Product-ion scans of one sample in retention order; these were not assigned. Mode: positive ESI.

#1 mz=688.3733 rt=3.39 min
Peak m/z,norm. int.
70.030,20
86.064,7
116.042,23
120.053,10
127.059,4
129.076,7
136.050,10
155.059,7
169.112,100
170.115,13
189.066,5
197.109,27
241.066,5
263.127,15
310.200,10
338.125,65
339.128,11
360.179,4
367.227,5
385.211,6
409.202,55
410.205,15
410.239,7
437.198,88
438.200,20
439.206,6
470.269,5
550.284,18
551.291,7
568.331,14
568.836,9
573.311,17
574.321,9
607.309,9
608.311,5
683.397,8

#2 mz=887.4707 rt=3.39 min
Peak m/z,norm. int.
70.031,8
86.064,8
120.054,17
136.049,9
155.058,10
171.055,8
183.129,11
189.068,8
199.089,6
211.126,8
217.116,7
226.100,6
227.085,7
229.139,7
233.113,7
244.114,8
245.113,8
252.120,7
261.109,7
263.125,12
268.151,5
337.214,28
338.215,8
365.210,44
366.213,9
383.220,8
399.197,5
408.183,8
480.277,55
481.280,13
512.286,6
627.348,9
744.410,5
772.405,10
773.413,5
887.470,100

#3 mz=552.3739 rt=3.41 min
Peak m/z,norm. int.
70.030,11
86.064,7
183.129,40
184.132,5
211.126,47
212.129,8
229.138,100
230.141,15
324.218,9
342.229,4
552.374,9

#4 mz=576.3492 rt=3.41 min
Peak m/z,norm. int.
70.031,10
86.064,14
155.059,6
171.127,11
183.129,14
184.133,4
199.124,9
211.127,13
231.153,27
232.157,5
263.126,5
331.181,4
342.193,7
356.194,6
390.721,18
391.223,13
391.725,4
404.720,40
405.220,23
405.722,6
410.246,6
425.203,5
441.301,5
447.265,11
447.766,10
461.267,32
461.763,7
462.272,8
517.811,5
518.311,5
574.357,100

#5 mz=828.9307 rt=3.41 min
Peak m/z,norm. int.
115.058,8
120.054,5
226.102,17
244.113,26
245.113,4
263.125,4
323.161,5
341.172,100
342.176,22
395.220,7
406.204,7
434.199,21
435.202,6
436.251,7
488.250,5
526.267,12
527.270,4
531.255,8
616.344,6
644.341,11
645.346,10
673.339,19
674.341,10

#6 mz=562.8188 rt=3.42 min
Peak m/z,norm. int.
70.030,10
72.046,5
84.048,5
86.065,5
120.053,18
129.075,7
136.049,5
148.037,5
169.111,5
171.128,27
181.077,6
195.094,9
197.107,6
199.124,38
200.129,4
209.075,7
217.117,8
227.086,9
229.137,4
245.098,100
246.102,8
263.125,13
298.201,5
342.174,16
344.170,6
358.203,6
427.266,11
455.260,17
456.262,5
472.289,6
486.269,8
554.328,5
555.328,5

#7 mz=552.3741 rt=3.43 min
Peak m/z,norm. int.
70.030,11
86.064,7
183.129,41
184.133,6
211.126,49
212.129,8
229.138,100
230.141,14
306.205,4
324.217,9
342.228,5
552.375,7

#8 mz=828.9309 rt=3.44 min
Peak m/z,norm. int.
115.059,4
209.074,4
226.102,16
244.113,26
245.114,5
323.160,5
341.173,100
342.175,19
395.222,6
406.200,8
434.198,23
435.202,4
436.249,7
488.245,6
526.267,12
527.269,5
531.255,9
616.346,6
644.340,12
645.344,8
673.339,22
674.342,10

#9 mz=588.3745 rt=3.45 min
Peak m/z,norm. int.
70.031,18
86.064,23
110.043,5
120.053,32
121.058,5
129.076,7
136.050,5
169.114,4
183.129,61
184.132,7
199.160,18
211.125,70
212.128,10
217.116,72
218.118,11
226.137,4
227.159,12
231.154,21
232.158,4
245.113,100
246.116,22
263.125,7
324.218,18
325.220,9
330.206,5
340.196,5
358.204,43
359.206,23
441.300,15
442.307,6
443.298,15
444.297,8
471.292,19
472.297,9
558.018,4
588.374,27

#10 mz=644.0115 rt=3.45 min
Peak m/z,norm. int.
70.030,28
72.045,8
86.028,9
86.064,14
110.042,12
120.054,23
127.060,24
129.076,17
136.050,12
155.058,32
166.063,8
169.112,22
171.056,12
183.128,35
197.109,15
201.104,7
211.126,29
217.116,13
226.138,11
245.099,28
263.124,100
264.129,19
312.183,8
325.214,8
326.217,7
342.169,14
342.230,10
343.234,7
360.182,91
361.185,17
440.248,9
523.281,14
535.261,12
535.763,9
541.295,11
644.011,21

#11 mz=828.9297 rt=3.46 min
Peak m/z,norm. int.
115.058,4
120.054,4
209.075,6
226.102,16
244.114,27
245.115,7
323.161,6
341.172,100
342.176,20
395.224,6
406.201,5
434.197,19
435.201,4
436.248,6
488.247,5
526.269,10
531.255,8
616.345,5
644.341,8
645.344,9
646.349,4
673.340,21
674.339,8

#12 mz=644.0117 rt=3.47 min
Peak m/z,norm. int.
70.031,17
84.049,9
86.065,13
110.042,7
115.057,9
120.053,24
127.061,20
129.077,20
136.050,15
155.058,25
166.065,10
169.111,17
171.054,13
183.130,30
197.110,9
199.089,9
211.125,16
226.136,13
229.100,8
230.096,8
245.101,20
254.138,10
263.125,100
264.125,17
296.186,9
312.184,8
325.220,8
342.230,14
360.183,72
361.184,14
499.742,7
523.284,10
535.248,8
541.290,17
571.753,8
644.015,21

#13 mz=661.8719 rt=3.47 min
Peak m/z,norm. int.
70.030,7
86.064,11
120.053,6
136.050,5
183.129,5
197.109,7
199.088,4
242.134,5
245.097,100
246.099,14
263.125,12
298.164,8
342.173,7
355.154,4
360.183,11
397.239,14
398.242,5
427.264,5
455.263,5
496.309,16
497.311,5
583.323,18
584.323,5
658.868,4

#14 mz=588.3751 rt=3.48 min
Peak m/z,norm. int.
70.030,11
86.065,9
120.054,8
183.128,41
184.133,5
211.126,62
212.129,8
217.116,12
245.113,16
263.125,100
264.128,18
324.217,11
358.205,7
376.216,6
473.270,4
586.361,13

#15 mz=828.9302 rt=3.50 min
Peak m/z,norm. int.
70.030,5
86.064,5
115.058,5
120.053,8
129.077,5
171.052,4
189.066,10
209.072,6
217.115,5
226.102,20
227.086,5
244.114,25
263.123,8
296.153,5
323.164,7
324.148,5
341.173,100
342.175,18
360.180,6
395.227,6
406.203,6
434.197,20
435.205,5
436.251,8
488.252,6
526.267,12
531.253,8
616.344,5
644.339,9
645.345,11
646.341,4
673.341,25
674.344,10

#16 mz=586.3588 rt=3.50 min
Peak m/z,norm. int.
70.030,11
86.064,8
120.053,5
129.076,5
136.050,5
155.057,6
169.112,4
183.128,38
184.133,5
197.108,5
211.126,50
212.129,7
217.117,6
226.136,5
245.111,4
263.125,100
264.128,19
324.217,11
376.214,7
586.358,8

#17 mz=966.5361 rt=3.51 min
Peak m/z,norm. int.
263.125,14
360.183,100
361.187,22
381.206,5
409.202,15
480.278,4
508.273,20
509.276,5
607.344,9

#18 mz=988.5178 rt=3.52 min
Peak m/z,norm. int.
120.053,1
136.050,1
155.058,1
189.067,1
263.125,3
341.169,1
360.183,11
361.185,4
381.201,1
409.205,1
459.256,1
481.237,1
508.273,2
509.275,1
607.344,1
629.323,1
841.447,3
842.453,1
944.493,2
945.494,1
960.451,4
961.458,2
962.458,1
988.517,100

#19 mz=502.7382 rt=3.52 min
Peak m/z,norm. int.
70.030,7
120.053,73
121.056,6
169.112,5
213.106,5
263.125,6
287.128,10
323.158,12
335.657,5
349.653,8
358.657,17
359.163,7
371.668,12
380.674,16
381.176,9
384.186,9
396.694,17
397.195,8
398.180,7
398.680,7
407.187,52
407.690,27
408.189,7
420.153,5
420.196,23
420.698,11
429.201,81
429.703,57
430.204,15
430.703,6
474.197,7
480.725,19
481.226,15
493.731,9
494.236,9
502.739,100

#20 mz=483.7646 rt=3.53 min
Peak m/z,norm. int.
70.030,20
120.052,8
126.028,5
129.075,4
140.045,19
166.064,5
167.061,5
169.112,49
185.071,15
195.092,8
197.110,46
198.112,7
213.070,6
217.118,4
263.125,100
264.127,20
266.097,6
292.117,13
294.170,6
296.184,52
297.191,14
310.129,30
360.183,72
361.187,18
363.189,5
365.246,4
367.260,9
381.205,27
382.209,7
393.241,17
394.246,6
395.259,48
396.260,11
409.203,39
459.256,5
480.274,5

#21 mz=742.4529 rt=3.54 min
Peak m/z,norm. int.
70.030,9
86.064,8
120.054,9
127.060,22
155.058,48
183.129,78
184.132,10
211.126,100
212.129,12
217.116,13
223.128,7
231.154,36
245.113,13
263.124,6
268.152,6
274.142,11
284.126,25
296.221,6
302.138,22
324.218,41
325.221,9
370.205,12
371.201,16
399.195,27
400.197,8
441.302,79
442.306,25
484.288,24
485.290,9
512.283,29
513.286,9
597.376,16
598.380,7
625.370,28
626.372,15
742.451,37

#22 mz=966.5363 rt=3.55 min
Peak m/z,norm. int.
263.125,15
360.183,100
361.186,22
381.205,6
409.202,16
480.277,5
508.274,21
509.277,5
607.345,8

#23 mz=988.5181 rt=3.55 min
Peak m/z,norm. int.
70.030,2
86.029,1
86.064,3
115.059,1
120.055,3
127.059,2
136.050,2
141.076,1
143.095,1
155.058,2
169.110,1
171.055,3
183.128,1
187.085,1
189.066,5
199.090,2
207.094,1
226.099,1
227.083,1
229.101,1
235.091,1
244.116,1
254.136,1
263.127,3
268.116,1
341.169,1
360.183,6
361.189,2
470.223,1
601.328,1
780.405,1
841.439,2
944.488,2
960.446,1
961.449,1
988.517,100

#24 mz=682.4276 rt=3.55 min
Peak m/z,norm. int.
70.030,25
86.064,66
183.128,68
185.143,76
186.148,14
197.109,12
211.126,79
213.142,44
217.115,13
229.138,32
231.154,100
245.113,32
263.124,18
324.218,31
342.170,12
404.719,18
441.302,61
448.271,16
455.257,22
461.266,21
461.770,13
462.271,25
462.774,13
496.802,14
510.800,56
511.300,48
511.801,17
517.803,13
553.345,17
553.843,15
567.342,38
567.848,23
568.348,26
623.888,19
624.388,13
682.430,16

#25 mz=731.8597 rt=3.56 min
Peak m/z,norm. int.
70.030,12
120.053,5
129.076,5
166.065,10
197.109,4
209.074,5
217.115,15
226.137,22
245.113,4
263.125,100
264.129,19
326.162,6
340.121,8
585.339,6
588.300,5
622.028,5
644.011,25
714.386,12
715.388,8
729.392,5

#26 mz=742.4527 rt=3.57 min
Peak m/z,norm. int.
70.030,20
86.064,16
120.053,25
127.060,29
129.076,14
155.058,59
156.060,11
169.111,28
183.128,82
184.132,13
189.068,33
211.126,100
212.129,13
217.117,17
223.126,10
229.138,22
231.155,24
245.113,17
263.124,17
274.143,11
284.126,23
302.139,24
324.218,42
370.204,10
371.201,12
399.195,27
409.200,12
441.301,68
442.304,25
473.268,11
484.289,20
512.285,25
597.372,14
625.369,34
626.371,11
742.450,26

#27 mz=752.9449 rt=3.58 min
Peak m/z,norm. int.
263.125,29
264.128,5
360.183,100
361.186,25
751.439,5

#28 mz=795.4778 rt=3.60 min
Peak m/z,norm. int.
70.030,21
86.065,51
120.054,14
169.111,18
171.043,24
183.129,43
189.068,13
197.108,18
199.089,36
209.074,33
211.126,42
227.085,35
231.154,96
232.158,17
280.152,57
308.149,27
324.220,28
326.160,38
393.241,45
421.241,29
439.249,43
441.300,66
442.304,21
478.265,20
496.271,20
552.315,14
566.317,29
566.818,20
614.843,18
623.857,14
680.392,29
680.894,25
681.396,15
736.936,24
737.433,21
795.476,100

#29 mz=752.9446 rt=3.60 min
Peak m/z,norm. int.
263.125,32
264.128,5
360.183,100
361.186,24
638.353,4
751.438,5

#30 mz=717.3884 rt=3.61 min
Peak m/z,norm. int.
70.030,6
120.052,5
169.111,19
189.066,7
197.109,5
245.098,100
246.101,12
268.190,4
292.117,5
296.183,5
310.128,17
311.132,4
342.171,11
381.205,23
382.207,6
409.202,57
410.205,15
427.264,5
455.260,18
456.264,5
472.288,7
480.276,13
486.266,4
508.273,48
509.277,16
555.330,6
583.322,47
584.327,22
585.327,5
607.345,13
608.347,5
682.392,6

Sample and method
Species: Staphylococcus sp.
Mass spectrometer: impact HD
Study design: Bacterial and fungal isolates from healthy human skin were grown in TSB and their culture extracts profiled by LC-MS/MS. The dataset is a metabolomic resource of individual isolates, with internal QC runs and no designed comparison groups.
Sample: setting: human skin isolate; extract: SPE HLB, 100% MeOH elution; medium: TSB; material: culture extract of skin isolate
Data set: Human Skin Microbiome Isolates
Keywords: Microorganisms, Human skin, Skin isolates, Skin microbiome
